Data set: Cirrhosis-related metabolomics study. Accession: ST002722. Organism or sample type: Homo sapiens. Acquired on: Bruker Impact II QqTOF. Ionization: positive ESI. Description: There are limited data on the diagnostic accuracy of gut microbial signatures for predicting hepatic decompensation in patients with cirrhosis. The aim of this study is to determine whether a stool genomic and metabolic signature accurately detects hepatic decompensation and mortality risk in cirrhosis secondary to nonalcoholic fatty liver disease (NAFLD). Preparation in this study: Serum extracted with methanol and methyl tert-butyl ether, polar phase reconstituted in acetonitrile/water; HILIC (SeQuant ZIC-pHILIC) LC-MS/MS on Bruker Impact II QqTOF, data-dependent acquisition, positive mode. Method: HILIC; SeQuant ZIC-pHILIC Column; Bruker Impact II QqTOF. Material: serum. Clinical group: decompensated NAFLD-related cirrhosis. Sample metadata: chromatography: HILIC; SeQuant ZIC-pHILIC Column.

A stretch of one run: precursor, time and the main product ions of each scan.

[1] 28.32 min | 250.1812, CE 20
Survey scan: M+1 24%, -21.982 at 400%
* 223.983 100%

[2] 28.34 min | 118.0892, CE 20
* 118.090 100%

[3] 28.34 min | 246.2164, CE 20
* 246.211 100%

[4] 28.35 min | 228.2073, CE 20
* 67.057 55%
* 69.074 27%
* 81.073 58%
* 83.089 51%
* 93.075 20%
* 95.089 100%
* 97.105 24%
* 109.105 64%
* 175.155 33%

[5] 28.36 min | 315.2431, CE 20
* 91.058 100%

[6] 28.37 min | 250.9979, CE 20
* 250.184 100%

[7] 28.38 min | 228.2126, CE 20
* 67.057 45%
* 69.073 33%
* 81.073 39%
* 83.089 45%
* 95.090 100%
* 97.105 23%
* 109.105 53%
* 133.106 18%
* 175.153 18%

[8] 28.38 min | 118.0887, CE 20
* 118.091 100%

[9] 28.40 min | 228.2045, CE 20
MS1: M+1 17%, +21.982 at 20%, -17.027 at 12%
* 67.057 35%
* 69.073 25%
* 71.052 17%
* 81.074 39%
* 83.089 26%
* 95.089 100%
* 97.105 22%
* 109.106 60%
* 175.152 19%
* 193.163 18%

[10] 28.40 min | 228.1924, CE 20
* 67.058 69%
* 69.073 31%
* 81.074 65%
* 83.089 53%
* 95.089 100%
* 97.105 31%
* 109.106 84%
* 175.154 42%
* 193.164 28%

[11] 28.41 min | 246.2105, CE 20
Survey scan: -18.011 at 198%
* 88.080 36%
* 246.212 100%

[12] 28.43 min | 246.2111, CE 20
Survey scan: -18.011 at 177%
* 246.212 100%

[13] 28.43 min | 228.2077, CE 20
* 67.057 46%
* 69.073 24%
* 81.073 43%
* 83.089 22%
* 95.089 100%
* 97.106 21%
* 109.105 64%
* 175.154 28%

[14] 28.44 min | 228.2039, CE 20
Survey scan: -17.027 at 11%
* 67.057 36%
* 69.074 27%
* 81.074 40%
* 83.089 40%
* 95.089 100%
* 97.105 24%
* 109.104 33%
* 111.083 23%
* 175.155 22%
* 193.165 17%

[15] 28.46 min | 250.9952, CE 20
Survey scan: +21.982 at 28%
* 223.983 94%
* 241.995 100%

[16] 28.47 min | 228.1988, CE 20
* 67.057 57%
* 81.074 54%
* 83.089 60%
* 95.089 100%
* 97.105 19%
* 109.105 68%
* 123.121 20%
* 175.154 28%
* 193.164 21%

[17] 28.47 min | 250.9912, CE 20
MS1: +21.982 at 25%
* 241.994 100%

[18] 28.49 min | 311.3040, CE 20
* 91.057 100%

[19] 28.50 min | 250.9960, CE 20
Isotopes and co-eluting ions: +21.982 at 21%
* 196.973 60%
* 223.982 100%
* 241.995 79%
* 250.994 70%

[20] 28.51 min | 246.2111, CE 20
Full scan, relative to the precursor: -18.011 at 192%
* 246.212 100%

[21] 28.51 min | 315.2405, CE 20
* 91.059 27%
* 193.128 37%
* 315.240 100%

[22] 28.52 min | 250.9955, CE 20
* 196.970 46%
* 223.984 92%
* 241.993 100%
* 250.996 43%

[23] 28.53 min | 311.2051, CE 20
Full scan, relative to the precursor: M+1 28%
* 311.207 100%

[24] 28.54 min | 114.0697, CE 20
* 114.070 100%

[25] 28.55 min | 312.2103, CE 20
* 91.059 100%
* 295.176 80%

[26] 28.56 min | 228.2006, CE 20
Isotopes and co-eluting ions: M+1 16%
* 67.057 37%
* 81.073 38%
* 83.089 46%
* 95.089 100%
* 109.105 48%

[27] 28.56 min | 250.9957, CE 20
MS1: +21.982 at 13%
* 196.971 58%
* 223.983 100%
* 241.995 67%
* 250.994 47%

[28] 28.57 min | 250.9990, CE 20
* 196.971 67%
* 223.982 100%
* 241.993 92%
* 250.996 60%

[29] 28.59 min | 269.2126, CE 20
* 223.982 58%
* 241.994 49%
* 250.995 100%
* 251.988 27%

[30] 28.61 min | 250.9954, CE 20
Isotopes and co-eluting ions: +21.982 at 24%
* 223.982 100%
* 241.994 83%

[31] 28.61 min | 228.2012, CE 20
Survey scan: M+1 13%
* 67.057 43%
* 81.073 48%
* 83.089 35%
* 95.090 100%
* 109.106 45%

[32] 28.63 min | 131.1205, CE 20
* 73.068 100%
* 86.100 52%

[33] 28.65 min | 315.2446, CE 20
* 91.057 100%

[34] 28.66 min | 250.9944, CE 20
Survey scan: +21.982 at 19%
* 223.982 90%
* 241.993 100%
* 250.994 79%

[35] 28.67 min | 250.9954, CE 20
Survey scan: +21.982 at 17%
* 196.971 97%
* 223.982 100%
* 241.993 65%
* 250.995 61%

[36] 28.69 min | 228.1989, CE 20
* 81.074 63%
* 83.088 50%
* 95.090 100%
* 109.105 89%

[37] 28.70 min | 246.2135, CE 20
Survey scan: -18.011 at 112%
* 246.212 100%

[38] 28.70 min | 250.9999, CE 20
* 223.982 100%
* 241.993 85%

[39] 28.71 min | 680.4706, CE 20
* 607.402 21%
* 663.460 100%
* 664.467 67%

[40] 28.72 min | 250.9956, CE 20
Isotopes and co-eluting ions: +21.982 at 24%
* 196.970 88%
* 223.983 96%
* 241.993 100%

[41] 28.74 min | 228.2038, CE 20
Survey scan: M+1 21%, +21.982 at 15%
* 67.058 42%
* 81.073 46%
* 95.090 100%
* 109.106 49%

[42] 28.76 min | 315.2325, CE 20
* 315.237 100%

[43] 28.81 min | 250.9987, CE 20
* 223.983 100%
* 241.995 89%

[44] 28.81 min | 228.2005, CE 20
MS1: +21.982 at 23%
* 67.058 100%
* 95.089 90%
* 97.105 62%
* 109.105 69%

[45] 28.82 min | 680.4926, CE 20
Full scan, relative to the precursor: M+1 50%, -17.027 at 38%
* 607.398 19%
* 663.465 100%
* 664.474 52%

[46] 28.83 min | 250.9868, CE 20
* 223.984 91%
* 241.993 100%

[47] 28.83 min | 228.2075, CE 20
* 67.058 39%
* 95.089 100%

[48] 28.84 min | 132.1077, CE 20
* 73.068 100%
* 86.100 54%

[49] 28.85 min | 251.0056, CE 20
* 196.972 76%
* 223.983 99%
* 241.995 100%

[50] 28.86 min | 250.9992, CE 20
* 196.971 73%
* 223.984 100%
* 241.995 94%

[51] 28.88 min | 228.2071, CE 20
* 81.074 69%
* 95.089 100%
* 109.105 81%

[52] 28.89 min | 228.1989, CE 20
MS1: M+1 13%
* 81.074 50%
* 83.090 51%
* 95.089 100%
* 109.106 61%

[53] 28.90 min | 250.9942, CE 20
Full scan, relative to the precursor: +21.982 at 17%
* 196.971 59%
* 223.981 100%
* 241.994 96%
* 250.994 90%

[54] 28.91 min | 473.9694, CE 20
* 473.966 100%

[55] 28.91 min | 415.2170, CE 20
* 119.089 100%

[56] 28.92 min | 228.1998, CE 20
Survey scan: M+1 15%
* 69.073 52%
* 95.090 100%
* 109.106 59%

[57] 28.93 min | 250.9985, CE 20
* 196.972 80%
* 223.983 78%
* 241.993 100%

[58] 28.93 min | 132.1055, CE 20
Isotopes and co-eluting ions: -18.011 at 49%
* 73.068 100%

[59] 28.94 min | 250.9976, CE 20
* 196.970 38%
* 223.982 100%
* 241.993 67%
* 250.995 38%

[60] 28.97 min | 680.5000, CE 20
* 607.400 15%
* 663.466 100%
* 664.470 35%
